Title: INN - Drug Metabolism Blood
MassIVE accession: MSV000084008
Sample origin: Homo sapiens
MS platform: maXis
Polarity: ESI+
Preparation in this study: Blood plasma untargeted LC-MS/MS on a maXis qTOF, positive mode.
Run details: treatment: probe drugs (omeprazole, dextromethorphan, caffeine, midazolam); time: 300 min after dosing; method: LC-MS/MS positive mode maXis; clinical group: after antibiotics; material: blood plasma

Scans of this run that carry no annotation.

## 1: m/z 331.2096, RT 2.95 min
strong (>30%): 283.1115 301.1232 331.2118
medium (5-30%): 105.0662 120.0802 159.1185 169.0859 170.1015 172.1100 178.8905 182.0639 187.0856 188.0733 189.0512 190.1126 197.0724 200.1000 202.1057 226.0718 227.1199 241.1015 250.1525 265.0883 265.1855 271.2079 284.1063 284.2251 285.2336 290.8888 291.0092 297.1476 302.1185 307.2036 315.1445 329.1199 329.1932

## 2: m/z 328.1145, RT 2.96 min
strong (>30%): 328.1126
medium (5-30%): 182.0689 269.1366 278.3420 311.1317
weak (<5%): 118.0833 148.0772 180.0481 197.0774 226.1747 247.0912 255.1301 270.1299 281.1122 294.1310 295.1053 295.1459 311.0517 312.0903 313.0871

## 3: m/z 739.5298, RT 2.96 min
strong (>30%): 173.1296 201.1254 272.1635 701.0889 711.2259
medium (5-30%): 120.0831 129.1010 169.0992 182.0710 199.0730 202.1293 213.1348 221.1335 233.1335 272.8762 391.2290 542.2691 556.5916 575.8130 604.3173 700.9360 711.5195 718.0484 729.3242 734.8951 735.1600

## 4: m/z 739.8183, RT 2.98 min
strong (>30%): 173.1269 201.1243 701.0763 739.8159
medium (5-30%): 120.0811 129.1040 136.0751 157.0989 199.0743 272.1618 300.1636 310.1811 359.1609 383.1972 410.0680 418.1414 432.6509 607.8591 686.7071 689.5656 700.9454 701.2244 701.3590 701.5294 711.3702 711.9400 712.0344 723.5741 724.3978 724.7147

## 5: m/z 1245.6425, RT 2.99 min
strong (>30%): 1245.6477
medium (5-30%): 120.0833 233.1258 265.1143 276.1650 287.1831 293.1093 336.1560 373.1977 442.2990 488.2515 520.2895 553.0855 583.3767 688.3577 702.3802 705.9915 729.4347 746.4435 833.4496 854.2615 918.4376 950.4199 960.0980 1019.3840 1073.8781 1111.4895 1114.1084 1126.5825 1146.0240 1146.5739 1169.4771 1223.2590 1242.2977 1243.4878 1244.1284

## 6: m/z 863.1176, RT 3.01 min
strong (>30%): 201.1214 750.6501 859.6333 863.1144
medium (5-30%): 80.9449 217.1364 224.1475 240.1351 283.1139 332.1642 333.1613 403.2020 457.1783 501.1672 521.0181 612.0539 628.3777 654.2366 677.2919 709.3055 723.4524 754.1569 772.8322 818.7088 818.9219 859.4586 859.5907 860.6366

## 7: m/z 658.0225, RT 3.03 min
strong (>30%): 120.0792 658.0192
medium (5-30%): 111.0448 135.0023 140.0666 159.1118 207.1157 213.0866 231.0974 233.1680 239.1623 240.1740 248.1248 259.0926 265.1186 316.1774 317.1714 332.1762 334.1833 372.1789 390.2147 407.0564 429.2626 504.2542 530.2485 563.3126 574.8264 582.3477 587.3320 595.9865 602.3663 603.0375 651.3149 656.1867

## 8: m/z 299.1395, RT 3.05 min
strong (>30%): 299.1381
medium (5-30%): 83.0838 126.0911 136.9263 139.0757 160.0698 163.0079 178.8731 189.0894 217.1289 218.0479 222.1143 237.0914 241.1057 245.0528 278.8788 284.1096 289.1329
weak (<5%): 231.1171

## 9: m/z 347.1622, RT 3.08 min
strong (>30%): 215.1185 347.1611
medium (5-30%): 156.1871 166.0968 180.0301 198.0630 213.1064 216.1147 216.8630 219.1003 220.9389 229.1306 247.1424 266.9734 286.0657 303.0363 306.8562 308.9908 311.2091 315.1311 319.9446 344.0918 345.1013
weak (<5%): 98.0674 171.0921 200.0923 294.9576 345.1666

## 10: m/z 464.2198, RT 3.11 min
strong (>30%): 297.1243 464.2183
medium (5-30%): 288.1541 404.2001
weak (<5%): 117.1557 144.0749 154.8355 185.1051 203.0655 204.0769 229.0974 231.1690 236.1149 269.1317 271.2061 285.1100 298.1071 300.6891 307.2220 316.1829 336.9915 339.1206 346.1894 374.2767 382.9956 385.2467 392.2015 403.1553 407.1117 423.0568 443.1226 446.1738 447.2429 448.2202 461.1497 462.3174

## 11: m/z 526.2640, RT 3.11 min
strong (>30%): 350.2332 351.2353
medium (5-30%): 80.9456 114.0612 133.9690 236.1986 239.1197 332.2176 332.9901 349.2535 351.0939 380.1593 383.1949 392.9605 404.9592 406.8847 407.9834 415.3135 449.0875 463.2285 483.0847 516.2561 526.2688
weak (<5%): 149.0967 348.1713 480.8281 524.6196

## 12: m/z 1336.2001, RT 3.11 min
strong (>30%): 274.0942 366.1494 1332.0260
medium (5-30%): 138.0524 204.0862 445.2246 533.2687 657.2427 983.8040 984.1369 1037.6210 1044.9189 1214.8625 1228.5845 1282.5984 1311.3339 1316.1854 1325.0970 1326.5625 1326.9578 1329.7467 1330.3506 1330.7014 1331.7732 1331.9059 1332.1732 1332.2100 1332.5458 1333.1394 1333.6394 1333.7826 1333.9017 1334.3203 1334.5580

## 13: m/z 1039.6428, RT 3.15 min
strong (>30%): 1039.6342
medium (5-30%): 135.0025 204.0889 284.1223 366.1400 397.2095 468.2369 480.2423 498.2600 581.3211 593.3267 611.3430 664.3679 682.3750 724.4178 777.4398 778.4525 785.0775 795.4519 796.4691 797.4659 855.4995 856.5452 880.1425 908.5536 909.5565 979.4714 998.2263
weak (<5%): 86.0935 326.1715 383.1936 683.3737 754.9644 767.4678 837.5203 974.3312

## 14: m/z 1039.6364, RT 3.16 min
strong (>30%): 1039.6368
medium (5-30%): 125.0950 284.1256 369.2098 398.2067 480.2367 488.1493 565.3081 611.3511 725.4286 777.4412 795.4416 848.7369 851.5227 855.5214 890.5446 901.2818 908.5306 941.2179 951.0750 959.1645 961.3638 966.5312 978.5034 980.9371 989.1588 1000.0376 1004.2922 1004.8370 1007.2920 1007.4515 1020.2920 1020.3837 1037.4681

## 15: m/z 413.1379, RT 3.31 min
strong (>30%): 142.9372
medium (5-30%): 85.0282 113.0960 136.9690 153.9943 160.9485 201.1069 203.1839 247.0891 262.1247 277.9419 283.0688 287.1432 289.1041 332.2260 333.1621 338.1536 361.0017 364.9916 377.1500
weak (<5%): 295.1895

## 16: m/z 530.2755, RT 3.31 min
strong (>30%): 414.3048 443.1448
medium (5-30%): 83.0210 124.0816 154.9250 177.9494 192.1444 195.1408 195.9545 200.9529 203.1408 213.9708 222.8798 229.1526 263.0452 336.0966 339.2768 340.0029 345.1745 353.2307 359.0359 377.0266 407.1181 409.1310 414.2384 425.1365 426.1682 442.1053 444.1505 466.1637 484.1715 502.1691 507.0361 509.1944 512.2744 513.2524

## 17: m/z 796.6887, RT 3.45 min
strong (>30%): 299.1695 368.2374 792.1772 796.6822
medium (5-30%): 142.9364 147.0853 169.1299 186.1267 197.1305 199.1903 215.1342 237.1954 309.9141 351.2278 369.1391 379.2036 393.1800 413.2108 419.2008 499.7932 508.1974 549.3182 596.8123 623.2267 639.8871 693.6337 693.8837 702.1543 719.6658 764.3945 775.2523 781.0681 793.4578

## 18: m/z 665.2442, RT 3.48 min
strong (>30%): 315.0977 315.1342 333.1090 443.1438 511.1992 512.2131 529.2100
medium (5-30%): 172.0764 187.0869 188.0737 218.1012 229.0956 231.0881 233.0921 253.1306 254.1025 265.1082 296.2072 316.1419 334.1084 336.1481 356.2959 371.1191 425.1382 427.1343 444.1474 461.1577 468.1245 486.2010 528.2054 530.2079 582.2029 587.2117 629.2232 631.2253 647.2233

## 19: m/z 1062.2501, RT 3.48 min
strong (>30%): 299.1671 412.2535 616.7797 774.5382 846.0469 902.7988 929.6661 931.3824 969.7558 1030.2384 1037.7958 1048.3972 1050.6526 1059.4885 1059.7722 1062.2527
medium (5-30%): 148.0569 252.1805 260.1060 285.1959 319.1856 534.8102 624.9173 783.4517 829.8177 850.8755 892.6258 895.5397 913.6786 947.5205 973.5438 1017.0255 1038.3127 1040.1995 1054.6698 1059.4132

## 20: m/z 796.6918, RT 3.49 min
strong (>30%): 792.1900 792.4352 796.6870
medium (5-30%): 86.0938 120.0787 129.1038 169.1324 186.0866 197.1263 215.1384 230.1607 235.1079 248.1338 254.1498 259.0916 271.1735 276.1665 281.1615 282.1399 299.1696 344.1533 346.1858 367.2338 392.7209 395.2286 427.1264 562.8052 627.8289 656.3895 694.3719 732.4429 775.6185 791.9395 792.6782 792.9395 793.4360

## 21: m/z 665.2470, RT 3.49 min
strong (>30%): 315.0984 315.1351 333.1086 443.1512 511.1997 528.1993 529.2050
medium (5-30%): 172.0774 188.0718 203.1140 205.1054 229.0948 230.1062 232.0884 233.0927 283.1002 285.3080 299.1434 300.1229 316.1074 316.1428 334.1170 356.1030 425.1407 444.1604 468.1977 491.3022 501.2193 512.2053 513.1941 530.2072 548.2541 587.2158 631.2242 647.2285 648.2489

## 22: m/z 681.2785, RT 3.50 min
strong (>30%): 299.1442 429.1660 430.1708
medium (5-30%): 299.0911 300.1487 411.1580 417.3491 531.2296 532.2215 649.2503 681.2706
weak (<5%): 160.0755 163.1444 190.0893 194.9222 201.0582 212.0636 212.1326 220.0656 271.1102 301.1388 315.0968 326.0857 351.1337 383.1523 390.1221 404.0931 431.0338 483.1457 514.2042 528.2269 529.2056 536.0829 613.2322 652.1708 679.2089

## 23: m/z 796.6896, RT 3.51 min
strong (>30%): 299.1741 792.1862 792.4380 792.6790 796.6868
medium (5-30%): 120.0798 129.0996 186.0847 197.1287 230.1493 248.1224 254.1490 281.1564 282.1449 300.1880 310.2130 316.1721 330.1568 360.0765 367.2425 395.2308 412.2538 439.2670 494.2897 547.6613 563.8036 570.6733 600.1295 678.0267 693.6226 693.8910 736.2067 767.5554 791.9198 792.2729 792.9248

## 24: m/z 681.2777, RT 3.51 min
strong (>30%): 299.1391 429.1672
medium (5-30%): 163.0888 206.0773 214.1104 243.0756 288.8522 300.1458 383.1568 411.1255 426.9056 429.1171 430.1685 458.8496 460.0552 474.0305 482.1928 484.2994 530.2081 568.1863 570.0562 585.3040 631.7042 636.1979 649.2509 650.2650 657.2275 681.2810
weak (<5%): 97.0369 198.1227 301.1495 347.1321 365.1527 376.1714 407.1824 653.2468

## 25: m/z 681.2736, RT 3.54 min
strong (>30%): 299.1396 429.1630
medium (5-30%): 81.0662 152.0739 164.9201 300.1381 301.1576 403.2048 412.1637 430.1683 478.0758 530.2136 548.2052 611.2434 649.2465 650.2544 678.0548 681.2740
weak (<5%): 86.0918 112.1016 136.0765 137.1308 152.0509 204.0607 283.1774 285.1213 305.1367 394.1321 399.1549 471.1259 472.1431 512.2163 647.2378 652.8807 664.2886 679.2592

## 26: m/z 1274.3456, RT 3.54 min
strong (>30%): 1274.3483
medium (5-30%): 230.1113 383.2032 469.2014 981.0304 1057.3292 1070.2085 1123.0328 1147.2399 1170.5840 1178.7607 1188.9579 1210.6896 1215.1007 1216.6437 1218.9749 1223.1802 1223.3297 1228.7676 1231.0481 1233.8575 1234.2362 1258.9937 1266.9600 1270.5027 1271.4043 1271.8732 1272.3683 1272.6262

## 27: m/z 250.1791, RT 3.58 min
strong (>30%): 250.1788
medium (5-30%): 204.9530

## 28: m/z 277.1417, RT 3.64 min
strong (>30%): 277.1445
medium (5-30%): 80.9451 201.0467 230.0016

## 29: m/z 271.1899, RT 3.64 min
strong (>30%): 271.1880
medium (5-30%): 186.9264 192.0043 225.1910 228.9155 255.1621 255.2027
weak (<5%): 252.1887

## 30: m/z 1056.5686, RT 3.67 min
strong (>30%): 1056.5708
medium (5-30%): 169.1325 262.1612 299.1383 310.2072 368.2113 405.1689 453.2296 470.7760 591.3533 668.8730 731.4689 736.5187 792.8628 859.7953 892.4997 896.9051 925.1716 936.8441 969.7879 986.1045 990.8820 994.9891 995.5035 996.5533 1026.0496 1028.5968 1030.4237 1033.9884 1035.9838 1044.0367 1047.9835 1051.7317 1052.9904 1053.5062 1054.1060
